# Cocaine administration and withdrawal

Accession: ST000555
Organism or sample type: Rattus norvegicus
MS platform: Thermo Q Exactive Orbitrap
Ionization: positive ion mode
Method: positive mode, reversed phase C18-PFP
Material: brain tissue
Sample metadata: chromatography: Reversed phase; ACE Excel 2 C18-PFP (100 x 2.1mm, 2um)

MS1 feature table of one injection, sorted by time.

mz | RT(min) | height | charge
678.5 | 5.42 | 4.1e4 | -
187.1 | 5.42 | 3.8e4 | -
410.3 | 5.42 | 3.7e4 | -
385.3 | 5.42 | 2.9e4 | -
313.4 | 5.42 | 2.8e4 | -
602.5 | 5.42 | 2.7e4 | -
460.6 | 5.42 | 2.7e4 | -
322.3 | 5.42 | 2.7e4 | -
96.1 | 5.43 | 9.4e4 | -
544.3 | 5.43 | 9.2e4 | 1
546.4 | 5.43 | 8.3e4 | 1
634.4 | 5.43 | 7.5e4 | 1
590.5 | 5.43 | 7.4e4 | 1
463.4 | 5.43 | 7.3e4 | -
419.4 | 5.43 | 7.2e4 | 1
639.4 | 5.43 | 6.4e4 | -
104.3 | 5.43 | 6.2e4 | -
666.1 | 5.43 | 5.8e4 | -
415.4 | 5.43 | 5.0e4 | -
459.4 | 5.43 | 4.6e4 | -
498.3 | 5.43 | 4.3e4 | -
683.5 | 5.43 | 4.0e4 | -
479.3 | 5.43 | 3.9e4 | -
278.2 | 5.43 | 3.4e4 | -
552.5 | 5.43 | 3.2e4 | 1
554.3 | 5.43 | 2.9e4 | -
695.4 | 5.43 | 2.7e4 | -
458.3 | 5.44 | 7.0e4 | -
414.2 | 5.44 | 5.6e4 | -
551.5 | 5.44 | 5.4e4 | -
283.3 | 5.44 | 4.6e4 | -
871.5 | 5.44 | 3.2e4 | -
366.3 | 5.44 | 2.8e4 | -
399.4 | 5.44 | 1.1e5 | 1
478.3 | 5.44 | 6.5e4 | -
520.5 | 5.44 | 5.9e4 | -
568.5 | 5.44 | 3.2e4 | -
500.4 | 5.44 | 2.9e4 | -
705.9 | 5.44 | 2.7e4 | -
282.5 | 5.45 | 8.4e4 | -
543.5 | 5.45 | 4.1e4 | -
586.4 | 5.45 | 3.9e4 | -
511.6 | 5.45 | 3.9e4 | -
567.3 | 5.45 | 3.5e4 | -
516.6 | 5.45 | 3.2e4 | -
531.6 | 5.45 | 3.2e4 | -
604.3 | 5.45 | 3.1e4 | -
605.5 | 5.46 | 1.2e5 | 1
280.2 | 5.46 | 1.2e5 | -
607.2 | 5.46 | 1.0e5 | -
569.2 | 5.46 | 9.3e4 | 1
264.3 | 5.46 | 8.6e4 | -
595.0 | 5.46 | 5.5e4 | -
622.1 | 5.46 | 5.3e4 | -
536.3 | 5.46 | 5.2e4 | -
290.1 | 5.46 | 4.8e4 | -
288.2 | 5.46 | 4.2e4 | -
470.4 | 5.46 | 4.1e4 | -
265.1 | 5.46 | 3.8e4 | -
291.1 | 5.46 | 3.7e4 | -
620.2 | 5.46 | 3.7e4 | -
621.3 | 5.46 | 3.6e4 | -
578.2 | 5.46 | 3.6e4 | -
593.4 | 5.46 | 3.4e4 | -
589.4 | 5.46 | 3.0e4 | -
909.5 | 5.46 | 2.9e4 | 1
512.5 | 5.46 | 2.8e4 | -
573.4 | 5.46 | 3.6e4 | -
469.5 | 5.46 | 3.4e4 | -
904.3 | 5.46 | 3.2e4 | -
375.3 | 5.47 | 1.0e5 | -
200.3 | 5.47 | 4.7e4 | -
353.3 | 5.47 | 3.0e4 | -
376.3 | 5.48 | 5.5e4 | -
443.4 | 5.48 | 3.3e4 | -
385.3 | 5.49 | 3.4e4 | -
689.7 | 5.49 | 4.4e4 | -
171.2 | 5.49 | 2.7e4 | -
329.3 | 5.50 | 4.2e4 | -
665.2 | 5.50 | 3.8e4 | -
642.3 | 5.51 | 8.7e4 | 1
351.4 | 5.51 | 8.3e4 | 1
871.5 | 5.51 | 5.1e4 | -
333.1 | 5.51 | 4.7e4 | -
454.3 | 5.51 | 4.2e4 | -
420.2 | 5.51 | 3.9e4 | -
425.4 | 5.51 | 3.7e4 | -
306.2 | 5.51 | 3.0e4 | -
698.5 | 5.51 | 2.9e4 | -
727.8 | 5.51 | 2.8e4 | -
204.2 | 5.51 | 2.7e4 | -
656.2 | 5.51 | 2.7e4 | -
496.5 | 5.51 | 1.1e5 | 1
288.5 | 5.51 | 5.1e4 | -
518.2 | 5.51 | 3.9e4 | -
331.2 | 5.51 | 3.5e4 | -
332.1 | 5.52 | 9.0e4 | -
315.0 | 5.52 | 6.9e4 | -
451.3 | 5.52 | 5.5e4 | -
95.8 | 5.52 | 4.4e4 | -
